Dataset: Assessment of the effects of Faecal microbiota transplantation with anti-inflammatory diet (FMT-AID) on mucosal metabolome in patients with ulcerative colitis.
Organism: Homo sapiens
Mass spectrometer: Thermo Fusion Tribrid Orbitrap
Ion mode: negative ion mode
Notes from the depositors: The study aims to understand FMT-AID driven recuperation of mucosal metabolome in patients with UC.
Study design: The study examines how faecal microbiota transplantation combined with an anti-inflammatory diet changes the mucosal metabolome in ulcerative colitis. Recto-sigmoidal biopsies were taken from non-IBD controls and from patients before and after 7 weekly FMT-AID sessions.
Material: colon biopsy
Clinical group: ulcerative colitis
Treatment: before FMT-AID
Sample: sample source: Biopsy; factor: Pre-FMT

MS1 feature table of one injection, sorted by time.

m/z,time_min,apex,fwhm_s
266.0896,3.77,1.3e4,25
496.2415,3.77,9.8e3,27
403.8787,3.77,9.6e3,98
262.9119,3.77,9.3e3,80
452.1243,3.77,8.8e3,11
390.8745,3.77,8.2e3,35
397.1731,3.77,7.7e3,7
201.1132,3.77,7.5e3,158
302.0663,3.80,6.3e4,9
329.0853,3.80,5.4e4,9
379.0567,3.80,2.0e4,35
116.9259,3.80,8.7e3,115
161.8939,3.80,7.3e3,23
175.0247,3.80,5.9e3,20
145.0505,3.83,6.6e4,25
384.0985,3.83,3.5e4,9
317.0993,3.83,2.3e4,11
209.9269,3.83,1.6e4,289
324.0321,3.83,1.6e4,50
391.0162,3.83,1.2e4,44
212.9975,3.83,9.1e3,44
211.0976,3.83,8.6e3,115
208.0544,3.83,5.9e3,27
238.1086,3.83,5.7e3,16
548.1040,3.86,3.8e4,9
303.0835,3.86,3.1e4,7
411.1887,3.86,3.1e4,25
363.0543,3.86,2.4e4,35
257.0781,3.86,1.9e4,11
384.0329,3.86,1.7e4,39
380.0598,3.86,9.3e3,37
91.0046,3.89,8.1e4,7
451.1208,3.89,4.1e4,20
182.0458,3.89,4.1e4,18
90.9948,3.89,2.3e4,16
533.0065,3.89,1.7e4,14
501.9655,3.89,1.2e4,9
495.1841,3.89,1.1e4,18
215.1401,3.89,8.3e3,11
414.0435,3.89,7.7e3,27
557.1365,3.92,6.5e4,9
365.0410,3.92,4.9e4,9
465.0190,3.92,3.9e4,12
326.0567,3.92,3.5e4,9
325.0323,3.92,3.3e4,12
365.0505,3.92,3.2e4,11
461.9785,3.92,2.9e4,11
313.0791,3.92,2.9e4,9
385.0095,3.92,2.7e4,11
479.9836,3.92,2.6e4,12
471.0360,3.92,2.1e4,14
406.9914,3.92,1.8e4,9
366.9987,3.92,1.7e4,9
415.0044,3.92,1.7e4,11
387.0231,3.92,1.7e4,11
66.7682,3.92,1.2e4,9
380.0519,3.92,8.3e3,11
627.0863,3.95,9.3e4,9
328.0901,3.95,7.4e4,11
313.0395,3.95,5.4e4,7
550.1654,3.95,4.4e4,9
267.0822,3.95,3.7e4,12
267.0253,3.95,3.0e4,5
318.0612,3.95,2.4e4,11
267.0627,3.95,1.7e4,9
345.0802,3.95,1.7e4,11
357.1054,3.95,1.7e4,9
352.0513,3.95,1.6e4,11
418.0596,3.95,1.5e4,11
283.0818,3.95,1.3e4,9
343.0897,3.95,1.1e4,7
336.0583,3.95,1.1e4,7
393.0198,3.95,9.9e3,7
539.0235,3.95,6.8e3,7
235.0824,3.98,5.4e4,11
547.1200,3.98,2.4e4,7
465.1742,3.98,1.6e4,23
412.0425,3.98,1.6e4,11
199.0224,3.98,1.5e4,12
427.0069,3.98,1.2e4,9
173.0138,3.98,1.1e4,23
95.0249,3.98,9.5e3,341
87.0450,3.98,9.1e3,7
351.1316,4.01,1.3e4,30
173.5396,4.01,1.3e4,34
244.9854,4.01,7.6e3,28
91.0127,4.04,4.5e4,11
202.0722,4.04,9.8e3,75
331.1626,4.04,9.7e3,18
116.9424,4.04,9.0e3,89
286.0253,4.04,8.4e3,20
438.1632,4.04,7.6e3,7
277.8768,4.04,7.2e3,18
160.0073,4.07,7.1e4,18
91.0130,4.07,4.4e4,28
173.5383,4.07,3.9e4,23
90.9946,4.07,3.2e4,7
399.1999,4.07,1.2e4,16
408.1528,4.07,1.0e4,16
143.9340,4.07,9.8e3,273
